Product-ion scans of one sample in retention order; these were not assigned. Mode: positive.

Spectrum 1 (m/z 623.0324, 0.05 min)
{"peak_mz": [269.938, 289.945, 290.928, 329.959, 331.955, 333.951, 351.959, 353.955, 373.962, 393.969, 413.977, 415.973, 455.990, 457.983, 475.993, 477.989, 478.988, 540.007, 541.007, 558.018, 559.018, 623.032], "abundance": [7, 9, 5, 5, 17, 6, 9, 7, 5, 24, 18, 14, 20, 5, 23, 39, 6, 100, 11, 38, 5, 88]}

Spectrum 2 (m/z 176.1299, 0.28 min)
{"peak_mz": [99.048, 102.096, 103.102, 117.058, 118.054, 119.063, 132.061, 174.154, 176.128], "abundance": [6, 20, 4, 100, 4, 4, 2, 2, 28]}

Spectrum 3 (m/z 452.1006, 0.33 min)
{"peak_mz": [104.111, 105.108, 146.978, 184.077, 213.002, 221.019, 222.021, 240.103, 254.952, 258.108, 280.090, 280.967, 281.087, 298.090, 303.972, 310.923, 310.970, 318.980, 321.986, 337.001, 378.052, 397.063], "abundance": [47, 6, 4, 6, 4, 100, 7, 6, 5, 5, 69, 17, 8, 4, 3, 3, 3, 3, 3, 4, 3, 3]}

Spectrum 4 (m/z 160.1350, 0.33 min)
{"peak_mz": [98.103, 101.067, 102.090, 104.111, 116.081, 124.994, 133.039, 138.964, 148.981, 151.046, 156.978, 158.117], "abundance": [16, 66, 21, 76, 16, 24, 32, 31, 15, 38, 100, 46]}

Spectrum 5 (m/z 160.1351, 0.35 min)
{"peak_mz": [101.062, 104.031, 104.090, 104.113, 105.119, 118.961, 125.004, 130.951, 131.022, 133.039, 138.975, 151.047, 156.975, 157.978, 158.073, 158.120], "abundance": [81, 13, 17, 100, 18, 13, 36, 16, 21, 24, 35, 42, 43, 17, 17, 36]}

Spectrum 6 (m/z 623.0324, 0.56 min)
{"peak_mz": [204.975, 269.940, 287.950, 289.943, 291.939, 331.953, 351.962, 353.954, 373.964, 393.968, 395.967, 413.975, 415.972, 455.987, 457.986, 475.995, 477.990, 478.982, 540.007, 541.007, 558.017, 623.033], "abundance": [4, 5, 5, 6, 4, 14, 11, 6, 5, 21, 5, 17, 14, 20, 6, 28, 38, 5, 100, 10, 31, 83]}

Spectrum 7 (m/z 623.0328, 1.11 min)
{"peak_mz": [125.995, 269.938, 287.947, 289.946, 290.930, 329.959, 331.953, 351.959, 352.946, 353.954, 393.969, 413.977, 415.976, 455.984, 457.982, 475.993, 477.990, 540.006, 541.007, 558.018, 559.015, 623.032], "abundance": [4, 5, 6, 8, 5, 5, 12, 9, 5, 5, 24, 17, 15, 20, 7, 24, 39, 100, 13, 32, 6, 90]}

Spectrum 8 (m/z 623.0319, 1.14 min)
{"peak_mz": [287.948, 289.947, 290.927, 291.937, 329.959, 331.951, 333.949, 351.961, 353.955, 373.960, 393.973, 413.977, 415.970, 455.987, 457.984, 475.993, 477.988, 478.991, 540.006, 541.011, 558.018, 623.031], "abundance": [5, 7, 4, 4, 5, 13, 5, 10, 5, 6, 23, 16, 15, 18, 8, 22, 38, 5, 100, 12, 35, 86]}

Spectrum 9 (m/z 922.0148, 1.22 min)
{"peak_mz": [227.111, 263.010, 622.012, 790.019, 922.014], "abundance": [5, 10, 6, 6, 100]}

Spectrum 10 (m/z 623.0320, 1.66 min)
{"peak_mz": [269.937, 287.948, 289.944, 311.949, 329.960, 331.954, 333.950, 351.961, 353.952, 373.962, 393.971, 395.966, 413.977, 415.973, 455.987, 457.981, 475.994, 477.990, 540.007, 541.007, 558.015, 623.032], "abundance": [7, 6, 8, 5, 5, 15, 5, 8, 5, 6, 28, 7, 18, 13, 23, 9, 28, 42, 99, 13, 36, 100]}

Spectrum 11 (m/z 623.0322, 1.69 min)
{"peak_mz": [269.936, 287.951, 289.944, 290.925, 331.954, 333.952, 351.960, 353.957, 373.965, 391.972, 393.970, 413.978, 415.972, 455.988, 457.984, 475.996, 477.990, 478.993, 540.006, 541.008, 558.017, 623.031], "abundance": [5, 5, 8, 5, 12, 5, 9, 4, 5, 4, 24, 16, 14, 17, 6, 22, 40, 5, 100, 12, 36, 94]}

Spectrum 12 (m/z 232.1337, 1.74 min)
{"peak_mz": [143.079, 156.077, 167.029, 167.067, 168.076, 169.079, 170.070, 170.103, 171.107, 172.114, 180.079, 181.090, 182.096, 184.081, 185.078, 194.098, 196.044, 196.070, 196.115, 197.115, 214.125, 215.130], "abundance": [10, 9, 6, 14, 20, 5, 8, 8, 6, 9, 60, 85, 19, 16, 9, 11, 5, 5, 100, 25, 37, 9]}

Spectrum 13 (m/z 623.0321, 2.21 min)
{"peak_mz": [269.941, 287.949, 289.941, 290.926, 311.948, 331.954, 351.959, 352.945, 353.955, 391.974, 393.971, 395.968, 413.977, 415.970, 455.988, 457.984, 475.994, 477.990, 540.006, 541.013, 558.017, 623.031], "abundance": [6, 5, 10, 5, 5, 13, 9, 5, 6, 5, 26, 5, 20, 16, 21, 7, 23, 40, 100, 14, 31, 90]}

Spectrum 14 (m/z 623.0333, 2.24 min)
{"peak_mz": [125.995, 269.939, 287.947, 289.942, 290.927, 291.939, 331.954, 351.960, 353.952, 393.973, 395.966, 413.980, 415.975, 455.987, 457.981, 475.993, 477.990, 478.990, 540.006, 541.009, 558.017, 623.031], "abundance": [5, 5, 5, 5, 5, 4, 12, 9, 4, 25, 5, 13, 13, 20, 7, 22, 39, 7, 100, 15, 33, 88]}

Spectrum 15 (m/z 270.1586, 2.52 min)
{"peak_mz": [124.048, 134.065, 138.061, 154.084, 161.092, 192.100, 194.088, 194.133, 201.105, 214.093, 253.122, 268.146, 270.161], "abundance": [4, 8, 5, 5, 4, 6, 4, 6, 4, 4, 5, 17, 100]}

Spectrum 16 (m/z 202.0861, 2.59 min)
{"peak_mz": [115.051, 128.057, 154.069, 156.021, 156.047, 156.083, 157.088, 183.125, 198.059], "abundance": [4, 7, 8, 7, 12, 100, 23, 6, 5]}

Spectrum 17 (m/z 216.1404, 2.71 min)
{"peak_mz": [144.083, 156.004, 157.093, 159.016, 167.075, 168.083, 169.093, 170.099, 172.076, 173.085, 175.066, 180.082, 182.101, 184.108, 185.086, 186.092, 187.102, 191.130, 196.117, 198.126, 214.092, 216.138], "abundance": [8, 6, 8, 6, 13, 32, 8, 8, 16, 9, 6, 22, 12, 6, 9, 19, 10, 6, 14, 100, 7, 41]}

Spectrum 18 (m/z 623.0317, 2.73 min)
{"peak_mz": [269.936, 287.951, 289.945, 290.928, 331.950, 351.958, 353.957, 373.961, 393.970, 395.968, 413.973, 415.975, 455.986, 457.986, 475.994, 477.988, 478.991, 540.004, 541.011, 558.015, 559.016, 623.032], "abundance": [7, 5, 9, 7, 13, 10, 6, 5, 25, 5, 14, 18, 23, 6, 26, 46, 5, 98, 10, 34, 5, 100]}

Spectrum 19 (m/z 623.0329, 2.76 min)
{"peak_mz": [125.994, 269.940, 287.946, 289.944, 290.926, 291.942, 331.956, 351.961, 353.952, 373.966, 393.970, 413.977, 415.972, 455.986, 457.984, 475.994, 477.990, 478.989, 540.006, 541.010, 558.016, 623.032], "abundance": [5, 5, 6, 6, 6, 5, 13, 11, 6, 6, 25, 15, 14, 22, 10, 27, 46, 5, 100, 12, 34, 91]}

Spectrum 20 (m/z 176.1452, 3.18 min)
{"peak_mz": [106.066, 115.047, 117.061, 118.068, 119.075, 120.080, 131.077, 132.064, 132.085, 133.092, 134.099, 145.083, 146.055, 146.098, 147.104, 148.109, 149.010, 149.112, 160.116, 161.119, 162.120, 176.145], "abundance": [4, 2, 4, 3, 10, 3, 5, 3, 8, 7, 7, 3, 3, 92, 15, 6, 4, 5, 23, 45, 7, 100]}

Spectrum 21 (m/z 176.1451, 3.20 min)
{"peak_mz": [119.074, 120.082, 130.068, 131.075, 132.082, 133.090, 134.100, 146.099, 147.104, 148.116, 158.096, 160.112, 161.122, 162.128, 176.145], "abundance": [4, 2, 4, 11, 15, 5, 6, 86, 13, 10, 3, 18, 32, 7, 100]}

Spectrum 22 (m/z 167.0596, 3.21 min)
{"peak_mz": [109.032, 109.107, 112.086, 116.976, 123.058, 133.044], "abundance": [81, 100, 95, 94, 87, 81]}

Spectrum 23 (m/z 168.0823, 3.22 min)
{"peak_mz": [110.037, 116.048, 124.081, 130.047, 138.048, 139.065, 140.033, 166.033, 166.066, 168.082], "abundance": [6, 6, 6, 8, 6, 6, 6, 9, 14, 100]}

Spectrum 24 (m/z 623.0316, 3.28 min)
{"peak_mz": [125.995, 287.949, 289.943, 290.931, 291.943, 329.954, 331.950, 351.959, 353.952, 393.971, 395.964, 413.976, 415.974, 455.987, 457.987, 475.992, 477.990, 478.981, 540.007, 541.007, 558.020, 623.033], "abundance": [5, 6, 6, 6, 5, 4, 15, 12, 7, 25, 5, 15, 22, 22, 8, 26, 40, 6, 100, 13, 38, 92]}

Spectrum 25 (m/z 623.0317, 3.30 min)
{"peak_mz": [125.996, 287.947, 289.944, 331.953, 351.958, 353.954, 373.966, 391.976, 393.969, 395.964, 413.978, 415.973, 455.989, 457.980, 475.993, 477.989, 478.988, 540.006, 541.003, 558.019, 559.015, 623.031], "abundance": [6, 5, 6, 14, 6, 5, 6, 4, 28, 6, 17, 18, 21, 6, 25, 44, 6, 100, 12, 35, 5, 88]}

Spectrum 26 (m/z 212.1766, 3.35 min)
{"peak_mz": [112.024, 119.052, 123.096, 139.116, 151.044, 151.125, 152.079, 156.081, 159.006, 159.114, 167.078, 168.042, 168.084, 169.093, 170.089, 182.097, 183.105, 184.086, 192.104, 197.127, 198.128], "abundance": [3, 3, 3, 7, 3, 3, 3, 7, 3, 3, 3, 4, 35, 5, 5, 7, 10, 3, 3, 5, 100]}

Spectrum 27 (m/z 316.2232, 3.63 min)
{"peak_mz": [105.035, 117.072, 149.060, 166.130, 182.118, 182.154, 184.130, 197.137, 198.150, 202.120, 209.129, 210.147, 216.160, 224.166, 241.115, 248.176, 255.170, 280.202, 282.163, 298.215, 314.215, 316.221], "abundance": [18, 11, 17, 9, 10, 12, 23, 10, 15, 10, 12, 24, 12, 10, 11, 17, 15, 10, 11, 30, 11, 100]}

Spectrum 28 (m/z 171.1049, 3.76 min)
{"peak_mz": [98.988, 103.055, 115.056, 119.078, 122.076, 128.067, 142.065, 143.076, 146.065, 154.070, 155.063, 161.087, 167.080, 168.082, 169.068, 171.103], "abundance": [21, 27, 32, 19, 27, 56, 25, 41, 19, 36, 20, 23, 31, 100, 26, 85]}

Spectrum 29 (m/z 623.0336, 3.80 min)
{"peak_mz": [204.976, 287.950, 289.944, 290.930, 291.943, 331.950, 351.959, 353.955, 373.963, 393.972, 395.965, 413.978, 415.972, 455.988, 457.984, 475.994, 477.989, 478.988, 540.007, 541.008, 558.014, 623.032], "abundance": [4, 4, 9, 6, 5, 12, 9, 5, 6, 25, 5, 17, 17, 23, 8, 23, 41, 5, 99, 12, 34, 100]}

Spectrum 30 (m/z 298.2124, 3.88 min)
{"peak_mz": [95.043, 113.066, 121.104, 131.087, 137.095, 147.117, 148.067, 152.089, 157.049, 157.106, 159.079, 159.123, 175.115, 193.090, 193.124, 194.128, 208.141, 223.136, 237.152, 266.132, 296.192, 298.213], "abundance": [8, 7, 10, 11, 7, 10, 8, 6, 7, 14, 9, 8, 21, 13, 49, 20, 10, 8, 7, 9, 11, 100]}

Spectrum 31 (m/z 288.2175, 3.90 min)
{"peak_mz": [105.073, 119.088, 125.103, 133.107, 135.086, 145.105, 154.127, 155.127, 184.137, 186.151, 187.141, 194.116, 197.117, 199.155, 225.155, 229.144, 230.150, 258.150, 268.200, 269.209, 286.214, 288.218], "abundance": [7, 7, 12, 8, 8, 6, 23, 11, 13, 47, 9, 16, 8, 6, 9, 100, 15, 8, 31, 9, 50, 7]}

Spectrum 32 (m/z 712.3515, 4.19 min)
{"peak_mz": [104.112, 126.028, 145.105, 159.116, 199.143, 201.159, 213.165, 227.180, 241.195, 250.108, 253.202, 255.210, 258.116, 361.282, 379.296, 380.297, 382.227, 410.244, 504.312, 505.313, 506.315, 507.328], "abundance": [3, 4, 9, 7, 4, 4, 5, 7, 8, 6, 7, 6, 4, 3, 30, 8, 3, 4, 100, 40, 13, 4]}

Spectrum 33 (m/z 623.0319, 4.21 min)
{"peak_mz": [269.938, 287.948, 289.946, 291.940, 329.955, 331.954, 351.959, 353.953, 373.967, 393.972, 395.967, 413.975, 415.970, 455.987, 457.983, 475.992, 477.990, 478.985, 540.006, 541.006, 558.017, 623.033], "abundance": [4, 4, 7, 5, 4, 14, 9, 5, 4, 21, 4, 14, 13, 19, 7, 22, 38, 5, 95, 11, 33, 100]}

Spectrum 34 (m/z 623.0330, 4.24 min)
{"peak_mz": [125.995, 287.947, 289.946, 290.930, 311.949, 331.951, 351.961, 353.954, 373.966, 393.970, 395.972, 413.976, 415.972, 455.987, 457.983, 475.993, 477.988, 478.983, 540.006, 541.011, 558.017, 623.032], "abundance": [4, 4, 7, 5, 4, 11, 9, 6, 5, 23, 5, 14, 14, 19, 6, 21, 39, 4, 100, 13, 34, 97]}

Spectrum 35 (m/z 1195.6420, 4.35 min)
{"peak_mz": [126.031, 502.301, 504.211, 504.314, 505.316, 506.324, 520.315, 521.316, 522.323, 523.328, 538.313, 540.333, 541.335, 542.342, 556.307, 558.347, 559.342, 562.267, 562.319, 563.305, 580.328, 581.315], "abundance": [4, 8, 6, 100, 48, 11, 14, 5, 64, 14, 8, 28, 10, 5, 5, 17, 5, 4, 15, 7, 17, 6]}

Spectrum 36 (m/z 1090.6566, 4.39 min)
{"peak_mz": [379.300, 461.275, 476.282, 479.282, 480.282, 497.289, 502.299, 504.313, 505.318, 506.298, 507.292, 520.308, 521.301, 522.324, 523.328, 524.315, 536.305, 538.321, 539.320, 540.333, 542.319, 556.329], "abundance": [11, 5, 6, 7, 4, 5, 4, 90, 30, 16, 4, 11, 3, 100, 33, 13, 3, 9, 4, 9, 3, 6]}

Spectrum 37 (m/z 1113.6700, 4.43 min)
{"peak_mz": [377.284, 395.294, 502.297, 503.301, 504.312, 505.315, 506.308, 520.308, 521.311, 522.318, 523.321, 538.319, 539.322, 540.321, 541.326, 556.328, 557.332, 558.331, 1111.653], "abundance": [5, 5, 25, 8, 19, 6, 2, 53, 19, 13, 4, 100, 33, 12, 3, 58, 19, 7, 4]}

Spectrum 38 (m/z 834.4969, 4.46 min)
{"peak_mz": [377.280, 395.290, 413.300, 502.224, 502.298, 503.300, 504.311, 505.309, 520.210, 520.308, 521.311, 522.318, 523.311, 538.207, 538.318, 539.322, 540.322, 554.315, 556.330, 557.336, 558.336, 596.328], "abundance": [8, 11, 4, 5, 40, 11, 16, 5, 6, 89, 29, 10, 4, 5, 100, 30, 12, 5, 48, 18, 7, 3]}

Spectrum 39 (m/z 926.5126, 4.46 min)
{"peak_mz": [377.288, 378.286, 395.292, 396.296, 413.294, 420.211, 502.296, 503.295, 504.308, 505.326, 518.294, 520.312, 521.313, 522.306, 536.297, 538.317, 539.325, 540.332, 554.298, 556.321, 922.011, 923.017], "abundance": [15, 6, 20, 7, 6, 12, 46, 7, 29, 8, 6, 100, 28, 18, 12, 64, 20, 10, 6, 11, 7, 6]}

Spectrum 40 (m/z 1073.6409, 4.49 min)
{"peak_mz": [464.282, 465.290, 482.292, 500.303, 502.299, 504.313, 505.314, 506.326, 507.334, 520.307, 521.310, 522.322, 523.329, 524.331, 536.305, 538.319, 539.324, 540.331, 541.329, 554.313, 556.327, 558.346], "abundance": [34, 9, 6, 8, 12, 100, 31, 36, 10, 95, 27, 61, 17, 7, 13, 61, 19, 26, 7, 6, 12, 12]}

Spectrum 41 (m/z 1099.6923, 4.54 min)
{"peak_mz": [379.297, 504.312, 505.315, 506.319, 507.324, 522.322, 523.326, 524.325, 540.333, 541.337, 542.336, 558.342, 559.346], "abundance": [5, 100, 34, 12, 2, 64, 22, 7, 18, 7, 2, 8, 2]}

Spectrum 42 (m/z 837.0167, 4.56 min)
{"peak_mz": [379.298, 504.312, 505.316, 506.314, 522.323, 523.326, 524.325, 540.333, 541.338, 542.338, 558.345, 559.347], "abundance": [6, 100, 34, 10, 64, 21, 7, 22, 8, 2, 9, 3]}

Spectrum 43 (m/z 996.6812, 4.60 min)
{"peak_mz": [379.298, 380.301, 504.312, 505.316, 506.314, 522.323, 523.327, 524.326, 540.333, 541.337, 558.349], "abundance": [7, 2, 100, 35, 10, 56, 18, 5, 12, 4, 3]}

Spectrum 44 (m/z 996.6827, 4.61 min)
{"peak_mz": [379.298, 380.306, 504.314, 505.318, 506.312, 522.324, 523.327, 524.328, 540.336, 541.343, 558.341], "abundance": [7, 2, 100, 33, 9, 47, 13, 4, 10, 3, 3]}

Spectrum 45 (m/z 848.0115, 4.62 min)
{"peak_mz": [379.298, 504.312, 505.316, 506.310, 520.319, 522.324, 523.325, 524.323, 526.296, 540.334, 541.337, 544.307, 545.309, 558.346, 559.346, 562.318, 563.318, 564.317, 580.327, 581.330, 582.336, 583.328], "abundance": [6, 96, 30, 7, 3, 54, 18, 6, 6, 18, 7, 10, 4, 8, 3, 22, 6, 3, 100, 33, 10, 3]}

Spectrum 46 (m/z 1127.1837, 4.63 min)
{"peak_mz": [504.313, 505.317, 506.314, 522.325, 523.326, 524.323, 538.317, 540.219, 540.335, 541.337, 542.342, 558.347, 559.347, 560.350, 562.318, 563.319, 580.326, 581.331, 582.326, 1115.689, 1116.694, 1117.691], "abundance": [77, 25, 9, 99, 30, 11, 4, 3, 64, 21, 6, 44, 12, 5, 8, 3, 100, 38, 10, 12, 10, 5]}

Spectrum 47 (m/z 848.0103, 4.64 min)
{"peak_mz": [379.295, 504.312, 505.316, 506.314, 522.324, 523.326, 524.328, 526.291, 527.301, 540.337, 541.342, 544.307, 545.303, 558.343, 559.356, 562.222, 562.317, 563.322, 564.321, 580.328, 581.331, 582.331], "abundance": [5, 92, 32, 9, 52, 17, 6, 6, 3, 15, 6, 11, 3, 6, 3, 2, 21, 8, 3, 100, 30, 11]}

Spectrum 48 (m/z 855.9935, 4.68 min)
{"peak_mz": [379.299, 504.312, 505.315, 506.314, 522.326, 523.247, 523.328, 524.314, 540.337, 541.340, 542.262, 543.255, 558.361, 559.347, 562.289, 578.277, 580.331, 581.326, 596.144, 596.292, 597.301, 598.300], "abundance": [6, 100, 42, 14, 62, 3, 24, 5, 14, 5, 8, 3, 3, 3, 3, 3, 14, 3, 2, 29, 10, 3]}

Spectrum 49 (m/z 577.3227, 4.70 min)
{"peak_mz": [126.023, 145.103, 148.007, 159.120, 213.165, 227.182, 241.197, 250.113, 253.198, 379.300, 380.302, 504.312, 505.315, 506.312, 522.325, 523.331, 526.295, 527.300, 542.270, 544.306, 560.266, 562.317], "abundance": [7, 6, 27, 4, 3, 4, 4, 4, 4, 24, 6, 100, 35, 11, 16, 6, 47, 8, 3, 22, 6, 17]}

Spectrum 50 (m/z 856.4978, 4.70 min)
{"peak_mz": [379.300, 504.311, 505.210, 505.316, 506.316, 507.309, 522.322, 523.326, 524.326, 540.265, 540.331, 541.325, 542.268, 543.268, 558.341, 562.323, 578.287, 580.328, 581.318, 596.293, 597.299, 598.294], "abundance": [6, 100, 2, 35, 14, 3, 54, 20, 6, 3, 13, 5, 8, 3, 4, 3, 3, 12, 5, 22, 8, 4]}

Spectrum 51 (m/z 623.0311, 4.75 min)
{"peak_mz": [269.937, 287.944, 289.944, 290.927, 291.939, 331.955, 351.960, 353.952, 373.963, 393.970, 395.967, 413.976, 415.973, 455.987, 457.986, 475.991, 477.988, 478.990, 540.006, 541.010, 558.017, 623.030], "abundance": [4, 5, 9, 4, 5, 13, 10, 5, 5, 25, 5, 16, 15, 20, 7, 23, 40, 5, 100, 11, 34, 90]}

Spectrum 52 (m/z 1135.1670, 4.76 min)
{"peak_mz": [504.314, 505.314, 506.306, 522.322, 523.329, 524.324, 540.334, 541.341, 542.331, 558.343, 559.355, 560.344, 562.320, 575.366, 576.376, 580.327, 581.331, 582.323, 596.294, 1115.602, 1115.688, 1116.695], "abundance": [61, 21, 5, 66, 22, 10, 49, 16, 5, 31, 12, 5, 6, 6, 4, 100, 27, 8, 5, 3, 7, 5]}

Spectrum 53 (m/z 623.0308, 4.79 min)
{"peak_mz": [269.938, 289.940, 290.927, 291.940, 331.954, 333.944, 351.959, 353.952, 373.968, 393.969, 413.975, 415.973, 455.988, 457.983, 475.994, 477.989, 478.975, 540.007, 541.009, 558.019, 559.019, 623.030], "abundance": [4, 6, 4, 4, 11, 4, 9, 4, 4, 21, 13, 14, 17, 7, 21, 38, 4, 100, 11, 31, 4, 87]}

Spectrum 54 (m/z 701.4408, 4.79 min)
{"peak_mz": [103.043, 116.075, 162.077, 162.114, 250.109, 306.147, 379.272, 379.304, 504.264, 504.312, 505.315, 522.302, 558.413, 576.436, 665.420, 666.371, 666.437, 683.420, 684.428, 685.411, 698.379, 701.444], "abundance": [5, 6, 19, 100, 9, 5, 6, 9, 6, 28, 9, 7, 6, 8, 34, 9, 12, 38, 17, 12, 5, 75]}

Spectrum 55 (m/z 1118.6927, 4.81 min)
{"peak_mz": [379.297, 504.313, 505.316, 506.315, 507.315, 522.323, 523.326, 524.324, 525.324, 540.333, 541.337, 542.335, 558.345, 559.346, 1115.689, 1116.691], "abundance": [4, 100, 36, 11, 3, 78, 29, 9, 2, 26, 10, 3, 11, 4, 3, 2]}

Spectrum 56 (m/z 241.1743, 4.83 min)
{"peak_mz": [95.086, 104.107, 107.048, 107.089, 109.092, 111.047, 125.002, 135.120, 139.071, 161.105, 163.112, 171.059, 181.124, 184.074, 185.077, 186.068, 198.130, 225.100, 232.170, 236.238], "abundance": [3, 4, 3, 2, 3, 4, 14, 3, 2, 2, 10, 2, 5, 100, 6, 2, 3, 4, 3, 4]}

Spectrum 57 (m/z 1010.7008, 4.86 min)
{"peak_mz": [379.298, 504.312, 505.317, 506.313, 507.318, 522.323, 523.328, 524.329, 540.336, 541.337, 558.341], "abundance": [9, 100, 33, 10, 2, 72, 24, 6, 14, 5, 6]}

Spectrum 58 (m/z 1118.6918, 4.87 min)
{"peak_mz": [379.301, 504.313, 505.316, 506.314, 507.320, 522.323, 523.326, 524.326, 540.334, 541.339, 542.338, 558.345, 559.348, 580.330], "abundance": [4, 100, 38, 10, 3, 77, 28, 8, 21, 8, 3, 8, 4, 3]}

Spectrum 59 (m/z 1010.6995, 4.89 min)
{"peak_mz": [126.026, 379.300, 502.296, 504.312, 505.318, 506.314, 520.312, 522.324, 523.328, 524.325, 525.319, 540.337, 541.331, 558.351, 559.351], "abundance": [2, 6, 2, 100, 29, 10, 2, 84, 31, 9, 2, 13, 3, 6, 2]}

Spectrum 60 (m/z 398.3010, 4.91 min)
{"peak_mz": [107.090, 109.106, 119.090, 123.085, 127.115, 139.117, 145.104, 151.112, 155.109, 159.122, 165.128, 173.122, 177.131, 193.122, 223.139, 225.159, 275.201, 293.213, 307.225, 308.229, 396.277, 398.296], "abundance": [17, 19, 21, 18, 14, 46, 14, 31, 58, 15, 17, 37, 21, 29, 17, 18, 47, 63, 100, 20, 23, 47]}

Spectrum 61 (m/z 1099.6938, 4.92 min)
{"peak_mz": [379.297, 502.297, 503.296, 504.313, 505.315, 506.322, 507.318, 520.309, 521.312, 522.324, 523.324, 524.327, 525.328, 538.324, 540.335, 541.338, 558.346, 559.349, 562.319, 563.324, 580.328], "abundance": [5, 9, 3, 84, 29, 18, 5, 11, 4, 100, 37, 11, 2, 4, 23, 6, 7, 3, 8, 3, 2]}

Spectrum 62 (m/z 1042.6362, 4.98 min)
{"peak_mz": [379.301, 397.308, 398.313, 449.271, 467.283, 504.312, 505.316, 506.329, 507.330, 508.331, 518.299, 520.306, 522.323, 523.326, 524.329, 525.330, 540.335, 541.338, 542.340], "abundance": [3, 15, 5, 2, 2, 15, 5, 40, 11, 3, 3, 4, 100, 34, 13, 2, 73, 23, 7]}

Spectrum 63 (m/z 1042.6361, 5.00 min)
{"peak_mz": [381.315, 502.297, 504.312, 505.311, 506.329, 507.332, 508.330, 520.310, 522.323, 523.325, 524.335, 525.343, 540.335, 542.347], "abundance": [2, 3, 17, 5, 100, 30, 7, 2, 21, 6, 10, 3, 8, 2]}

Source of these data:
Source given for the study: animalia
MS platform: maXis
Preparation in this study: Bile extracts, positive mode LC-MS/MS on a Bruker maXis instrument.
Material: bile
Method: positive mode LC-MS/MS, maXis
Project: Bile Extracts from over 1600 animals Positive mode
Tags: Bile Acids, Animals, Bile Salts
